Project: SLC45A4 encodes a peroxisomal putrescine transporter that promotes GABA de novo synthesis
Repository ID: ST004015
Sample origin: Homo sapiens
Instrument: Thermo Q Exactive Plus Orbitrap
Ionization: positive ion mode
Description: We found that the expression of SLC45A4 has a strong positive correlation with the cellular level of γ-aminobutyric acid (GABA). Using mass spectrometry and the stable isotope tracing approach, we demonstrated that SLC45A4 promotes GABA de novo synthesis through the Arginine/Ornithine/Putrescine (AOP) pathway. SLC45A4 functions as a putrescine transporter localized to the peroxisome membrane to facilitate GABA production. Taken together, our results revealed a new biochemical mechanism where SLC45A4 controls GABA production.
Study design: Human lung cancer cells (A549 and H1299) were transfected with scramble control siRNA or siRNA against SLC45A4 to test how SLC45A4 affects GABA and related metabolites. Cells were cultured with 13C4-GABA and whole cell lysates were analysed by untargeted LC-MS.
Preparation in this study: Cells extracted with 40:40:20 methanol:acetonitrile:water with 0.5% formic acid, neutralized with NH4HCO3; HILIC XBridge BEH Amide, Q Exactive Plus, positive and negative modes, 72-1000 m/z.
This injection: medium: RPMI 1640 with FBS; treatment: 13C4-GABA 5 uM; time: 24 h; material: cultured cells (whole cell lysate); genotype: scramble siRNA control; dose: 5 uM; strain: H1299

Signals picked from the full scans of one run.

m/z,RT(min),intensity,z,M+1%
143.995,3.86,1.1e5,-,-
211.096,3.86,5.9e4,-,-
256.984,3.86,5.9e4,-,-
141.983,3.86,3.6e4,-,-
141.998,3.86,3.5e4,-,-
124.024,3.87,2.6e5,-,-
163.968,3.88,9.6e4,-,-
272.962,3.88,3.4e4,-,-
199.957,3.90,6.1e4,-,-
177.007,3.90,4.4e4,-,-
139.988,3.91,8.9e4,-,-
125.025,3.91,3.3e4,-,-
264.054,3.91,1.2e5,-,-
537.878,3.91,7.6e4,-,-
214.987,3.91,4.2e4,-,-
554.904,3.92,1.9e5,1,18
571.931,3.92,8.5e4,-,-
552.909,3.92,3.4e4,-,-
182.026,3.92,1.0e5,-,-
205.993,3.92,4.2e4,-,-
103.054,3.92,3.7e4,-,-
175.001,3.93,1.2e5,-,-
227.069,3.93,3.5e4,-,-
286.036,3.93,3.4e4,-,-
159.970,3.94,6.3e4,-,-
112.979,3.94,5.2e4,-,-
223.058,3.94,7.9e4,-,-
97.992,3.94,4.6e4,-,-
205.998,3.94,4.0e4,-,-
168.052,3.95,4.0e4,-,-
183.024,3.96,9.7e4,-,-
183.032,3.96,5.5e4,-,-
314.922,3.97,3.5e4,-,-
199.135,3.97,1.9e5,-,-
203.995,3.97,8.6e4,-,-
202.056,3.97,5.8e4,-,-
204.016,3.97,4.4e4,-,-
116.986,3.97,3.6e4,-,-
184.045,3.98,2.4e5,-,-
202.994,3.98,1.2e5,-,-
158.996,3.98,9.9e4,-,-
103.062,3.98,8.7e4,-,-
157.974,3.99,1.4e5,-,-
239.977,3.99,3.7e4,-,-
202.000,3.99,5.5e4,-,-
186.043,4.00,3.9e4,-,-
206.991,4.00,2.8e5,1,15
255.980,4.01,9.3e4,-,-
126.022,4.01,4.3e4,-,-
154.005,4.02,1.1e5,-,-
189.018,4.02,3.3e4,-,-
184.003,4.02,2.4e5,-,-
104.993,4.02,2.4e5,-,-
208.075,4.02,3.9e4,-,-
169.105,4.02,3.8e4,-,-
578.904,4.02,3.7e4,-,-
225.071,4.03,2.0e5,-,-
141.005,4.03,2.0e5,-,-
142.035,4.03,1.3e5,-,-
282.013,4.03,1.0e5,-,-
256.964,4.03,7.0e4,-,-
200.033,4.03,5.8e4,-,-
340.996,4.03,5.8e4,-,-
260.044,4.03,4.2e4,-,-
167.964,4.03,3.9e4,-,-
240.002,4.03,3.7e4,-,-
206.027,4.04,1.4e5,-,-
338.967,4.04,1.3e5,-,-
223.008,4.04,6.1e4,-,-
165.965,4.04,5.8e4,-,-
206.077,4.04,2.1e5,-,-
323.039,4.04,1.2e5,1,21
139.018,4.04,5.3e4,-,-
167.055,4.04,5.1e4,-,-
200.004,4.05,1.4e5,-,-
242.052,4.05,8.8e4,-,-
302.196,4.05,4.2e4,-,-
142.976,4.05,3.3e4,-,-
339.017,4.05,1.9e5,-,-
297.006,4.05,7.3e4,-,-
322.989,4.05,4.3e4,-,-
225.029,4.06,1.5e5,-,-
201.026,4.06,1.2e5,-,-
299.970,4.06,7.8e4,-,-
158.096,4.07,4.2e4,-,-
213.970,4.07,3.3e4,-,-
379.993,4.09,4.6e4,-,-
168.025,4.09,3.6e4,-,-
341.991,4.10,3.3e4,-,-
218.154,4.12,3.6e4,-,-
238.937,4.13,5.3e4,-,-
88.051,4.14,5.2e4,-,-
265.955,4.17,4.0e4,-,-
388.211,4.18,2.9e5,-,-
166.667,4.19,1.6e5,-,-
121.124,4.21,5.4e4,-,-
244.092,4.26,1.5e5,-,-
112.051,4.27,9.1e4,-,-
271.096,4.27,1.2e5,-,-
313.333,4.28,1.3e5,-,-
293.078,4.29,1.1e5,-,-
389.214,4.29,7.4e4,-,-
255.118,4.30,7.2e4,-,-
230.070,4.30,5.0e4,-,-
410.040,4.30,4.7e4,-,-
334.054,4.31,4.5e4,-,-
236.074,4.31,4.1e4,-,-
208.154,4.31,3.9e4,-,-
383.203,4.31,2.5e5,1,21
116.107,4.31,7.9e4,-,-
125.071,4.33,7.2e4,-,-
129.102,4.33,1.3e5,-,-
337.104,4.33,6.7e4,-,-
320.341,4.35,5.2e4,-,-
299.109,4.36,5.2e4,-,-
313.835,4.37,5.5e4,-,-
367.237,4.37,3.8e4,-,-
419.274,4.38,1.3e5,1,24
401.206,4.38,4.0e4,-,-
247.003,4.41,7.6e4,-,-
196.118,4.42,3.4e4,-,-
420.970,4.43,3.3e4,-,-
365.135,4.45,6.2e4,-,-
217.107,4.46,1.6e5,-,-
233.078,4.46,6.0e4,-,-
160.161,4.46,3.6e4,-,-
322.185,4.47,2.4e5,-,-
261.109,4.47,1.9e5,1,15
102.128,4.47,1.6e5,-,-
89.071,4.47,1.4e5,-,-
128.953,4.47,6.3e4,-,-
306.263,4.47,4.1e4,-,-
284.185,4.47,2.4e5,1,17
248.965,4.47,5.2e4,-,-
249.206,4.47,3.3e4,-,-
149.013,4.48,6.0e4,-,-
115.118,4.49,1.1e5,-,-
152.056,4.49,4.6e4,-,-
323.189,4.49,3.9e4,-,-
167.013,4.49,2.3e5,-,-
114.128,4.49,6.7e4,-,-
151.035,4.49,3.6e4,-,-
90.092,4.50,1.5e5,-,-
207.989,4.50,7.6e4,-,-
160.133,4.50,4.2e4,-,-
91.053,4.50,3.5e4,-,-
159.659,4.51,1.7e5,-,-
324.216,4.51,6.9e4,-,-
180.159,4.51,3.6e4,-,-
166.963,4.51,3.3e4,-,-
408.285,4.51,4.3e4,-,-
125.986,4.52,6.8e4,-,-
284.098,4.53,1.6e5,-,-
306.080,4.53,4.4e4,-,-
142.122,4.53,3.4e4,-,-
292.991,4.53,8.3e4,-,-
210.989,4.53,4.1e4,-,-
236.038,4.54,6.9e4,-,-
238.165,4.54,3.5e4,-,-
280.175,4.54,3.4e4,-,-
195.011,4.55,7.0e4,-,-
383.010,4.55,4.0e4,-,-
252.015,4.55,1.3e5,-,-
328.001,4.55,6.6e4,-,-
398.988,4.55,5.3e4,-,-
135.003,4.55,4.2e4,-,-
128.057,4.55,3.5e4,-,-
329.980,4.56,3.9e4,-,-
142.086,4.56,3.5e4,-,-
277.014,4.57,3.6e4,-,-
285.990,4.57,4.3e4,-,-
245.095,4.59,4.7e4,-,-
353.000,4.59,5.7e4,-,-
368.977,4.61,8.0e4,-,-
416.373,4.63,9.5e4,-,-
554.904,4.66,7.6e4,-,-
571.931,4.66,4.1e4,-,-
464.373,4.66,3.3e4,-,-
407.282,4.67,2.6e5,-,-
89.035,4.68,8.5e4,-,-
211.039,4.68,4.8e4,-,-
289.248,4.68,3.3e4,-,-
436.341,4.70,1.5e5,-,-
230.070,4.71,8.0e4,-,-
80.050,4.71,3.6e4,-,-
236.074,4.72,5.4e4,-,-
342.169,4.73,3.7e4,-,-
296.052,4.73,3.4e4,-,-
203.223,4.73,6.5e4,-,-
334.054,4.73,3.9e4,-,-
293.078,4.74,1.1e5,-,-
262.164,4.75,4.6e4,-,-
410.040,4.75,4.1e4,-,-
431.383,4.75,2.1e5,1,29
255.118,4.75,8.1e4,-,-
167.169,4.76,3.8e4,-,-
271.096,4.77,1.6e5,-,-
353.116,4.77,4.7e4,-,-
437.345,4.78,4.3e4,-,-
265.176,4.82,4.2e4,-,-
537.878,4.82,3.6e4,-,-
299.091,4.83,4.6e4,-,-
242.099,4.84,1.2e5,-,-
166.122,4.85,1.0e5,-,-
158.117,4.86,5.2e4,-,-
273.253,4.87,7.0e4,-,-
254.159,4.89,3.5e4,-,-
229.068,4.90,3.3e4,-,-
184.003,4.91,2.5e5,-,-
329.243,4.93,6.0e4,-,-
165.125,4.95,6.2e4,-,-
164.119,4.95,3.2e4,-,-
98.060,4.95,3.2e4,-,-
207.993,4.95,3.4e4,-,-
218.138,4.96,2.5e5,1,12
301.212,4.96,4.9e4,-,-
267.195,4.97,3.4e4,-,-
104.053,4.98,5.7e4,-,-
248.026,4.98,5.1e4,-,-
201.052,4.98,4.4e4,-,-
296.206,4.98,3.5e4,-,-
262.080,4.98,3.4e4,-,-
232.048,4.98,3.2e4,-,-
102.037,5.01,6.7e4,-,-
159.112,5.02,2.3e5,-,-
151.061,5.02,7.9e4,-,-
148.042,5.02,5.4e4,-,-
270.279,5.02,3.5e4,-,-
297.102,5.02,3.2e4,-,-
153.077,5.02,3.4e4,-,-
309.282,5.03,3.5e4,-,-
141.082,5.03,3.1e5,-,-
157.102,5.03,2.9e5,-,-
133.032,5.03,1.6e5,-,-
292.284,5.03,4.7e4,-,-
278.108,5.03,4.4e4,-,-
267.171,5.03,3.5e4,-,-
256.076,5.04,9.2e4,-,-
240.098,5.04,6.5e4,-,-
152.054,5.05,6.3e4,-,-
243.083,5.05,3.8e4,-,-
110.088,5.05,2.0e5,-,-
160.104,5.05,1.5e5,-,-
112.103,5.05,1.5e5,-,-
278.058,5.05,5.5e4,-,-
251.046,5.06,4.5e4,-,-
156.093,5.07,1.3e5,-,-
185.080,5.07,3.7e4,-,-
274.273,5.12,3.3e4,-,-
275.010,5.13,5.7e4,-,-
155.010,5.13,1.7e5,-,-
172.037,5.13,3.5e4,-,-
176.992,5.14,4.1e4,-,-
105.034,5.15,7.6e4,-,-
198.974,5.15,7.2e4,-,-
139.050,5.15,6.9e4,-,-
294.004,5.15,4.0e4,-,-
380.253,5.16,4.3e4,-,-
219.174,5.17,8.9e4,-,-
105.104,5.19,3.5e4,-,-
112.157,5.20,2.5e5,-,-
107.967,5.20,1.0e5,-,-
191.164,5.20,4.9e4,-,-
445.383,5.20,3.7e4,-,-
336.310,5.20,6.4e4,-,-
279.969,5.20,3.8e4,-,-
352.305,5.21,4.4e4,-,-
295.158,5.21,3.8e4,-,-
237.196,5.21,3.6e4,-,-
444.379,5.21,1.3e5,-,-
162.907,5.23,7.3e4,-,-
286.248,5.23,4.7e4,-,-
176.139,5.24,1.7e5,-,-
200.200,5.24,1.6e5,-,-
238.943,5.24,6.4e4,-,-
191.127,5.24,5.9e4,-,-
368.264,5.24,4.2e4,-,-
249.169,5.24,3.3e4,-,-
296.242,5.24,6.5e4,-,-
266.196,5.24,3.4e4,-,-
199.169,5.25,4.2e4,-,-
224.979,5.26,1.0e5,-,-
237.169,5.26,3.8e4,-,-
230.247,5.26,9.0e4,-,-
115.075,5.26,3.7e4,-,-
215.125,5.27,1.0e5,-,-
268.211,5.27,4.5e4,-,-
120.056,5.27,3.4e4,-,-
238.201,5.28,2.1e5,1,12
182.117,5.28,5.8e4,-,-
273.167,5.28,5.0e4,-,-
244.263,5.28,3.3e4,-,-
162.076,5.29,7.6e4,-,-
124.076,5.29,6.7e4,-,-
168.025,5.29,4.0e4,-,-
179.128,5.30,3.8e4,-,-
156.138,5.31,1.5e5,-,-
193.002,5.31,6.5e4,-,-
135.101,5.31,6.3e4,-,-
157.083,5.31,4.6e4,-,-
110.060,5.31,4.6e4,-,-
172.133,5.32,4.4e4,-,-
144.175,5.32,3.5e4,-,-
156.102,5.34,5.4e4,-,-
166.107,5.34,9.4e4,-,-
130.123,5.35,4.3e4,-,-
419.274,5.36,2.6e5,1,26
302.243,5.36,5.3e4,-,-
388.253,5.36,4.3e4,-,-
401.206,5.37,8.9e4,-,-
279.919,5.37,7.1e4,-,-
344.227,5.37,5.6e4,-,-
262.981,5.38,2.4e5,-,-
119.126,5.39,3.3e4,-,-
114.161,5.40,6.4e4,-,-
265.955,5.40,6.0e4,-,-
157.170,5.40,4.9e4,-,-
240.180,5.42,1.9e5,-,-
165.053,5.42,1.7e5,-,-
148.114,5.42,5.2e4,-,-
123.044,5.43,4.8e4,-,-
91.055,5.43,3.3e4,-,-
168.123,5.44,2.9e5,-,-
247.003,5.45,9.9e4,-,-
302.030,5.45,7.7e4,-,-
309.137,5.45,1.7e5,1,17
173.078,5.45,1.3e5,-,-
88.087,5.45,4.1e4,-,-
136.076,5.46,1.5e5,-,-
280.049,5.46,1.5e5,-,-
184.056,5.46,3.4e4,-,-
282.119,5.47,3.8e4,-,-
264.071,5.47,3.4e4,-,-
148.039,5.48,6.3e4,-,-
89.060,5.48,5.7e4,-,-
196.154,5.49,2.4e5,1,8
178.122,5.49,7.0e4,-,-
90.092,5.51,1.4e5,-,-
152.100,5.51,4.6e4,-,-
134.117,5.51,1.2e5,-,-
101.071,5.51,1.0e5,-,-
296.956,5.52,3.4e4,-,-
322.005,5.54,4.2e4,-,-
301.949,5.54,4.0e4,-,-
254.996,5.54,3.7e4,-,-
496.956,5.55,6.6e4,-,-
338.967,5.56,2.9e5,-,-
104.993,5.56,1.9e5,-,-
213.970,5.56,4.7e4,-,-
420.970,5.57,6.3e4,-,-
364.016,5.57,7.2e4,-,-
455.979,5.57,6.3e4,-,-
143.035,5.57,3.7e4,-,-
265.176,5.58,7.1e4,-,-
202.000,5.58,5.6e4,-,-
280.979,5.58,4.4e4,-,-
120.102,5.58,3.9e4,-,-
300.023,5.58,3.6e4,-,-
299.970,5.58,1.5e5,-,-
322.989,5.58,1.1e5,-,-
340.996,5.58,1.0e5,-,-
203.995,5.58,7.7e4,-,-
197.992,5.58,6.2e4,-,-
315.963,5.58,4.6e4,-,-
225.997,5.58,3.2e4,-,-
298.994,5.59,5.9e4,-,-
159.015,5.59,4.9e4,-,-
283.008,5.59,4.0e4,-,-
339.017,5.60,2.6e5,1,11
323.039,5.60,2.1e5,-,-
281.029,5.60,1.9e5,1,15
379.993,5.60,9.5e4,-,-
325.019,5.60,7.3e4,-,-
208.024,5.60,3.5e4,-,-
326.998,5.60,3.4e4,-,-
206.027,5.60,2.3e5,-,-
242.052,5.60,1.8e5,-,-
202.994,5.60,1.6e5,-,-
239.018,5.60,1.5e5,-,-
139.018,5.60,7.2e4,-,-
404.992,5.60,4.5e4,-,-
165.001,5.60,4.4e4,-,-
175.985,5.60,4.1e4,-,-
397.991,5.60,3.4e4,-,-
237.978,5.60,3.3e4,-,-
280.953,5.61,1.1e5,-,-
157.133,5.61,4.1e4,-,-
214.953,5.61,4.0e4,-,-
342.975,5.61,3.7e4,-,-
297.006,5.61,1.0e5,-,-
167.055,5.61,8.9e4,-,-
282.932,5.61,6.7e4,-,-
480.978,5.61,5.2e4,-,-
266.955,5.61,4.4e4,-,-
324.041,5.61,4.1e4,-,-
142.035,5.62,2.7e5,-,-
200.004,5.62,1.8e5,-,-
256.964,5.62,1.2e5,-,-
177.007,5.62,1.0e5,-,-
440.002,5.62,8.8e4,-,-
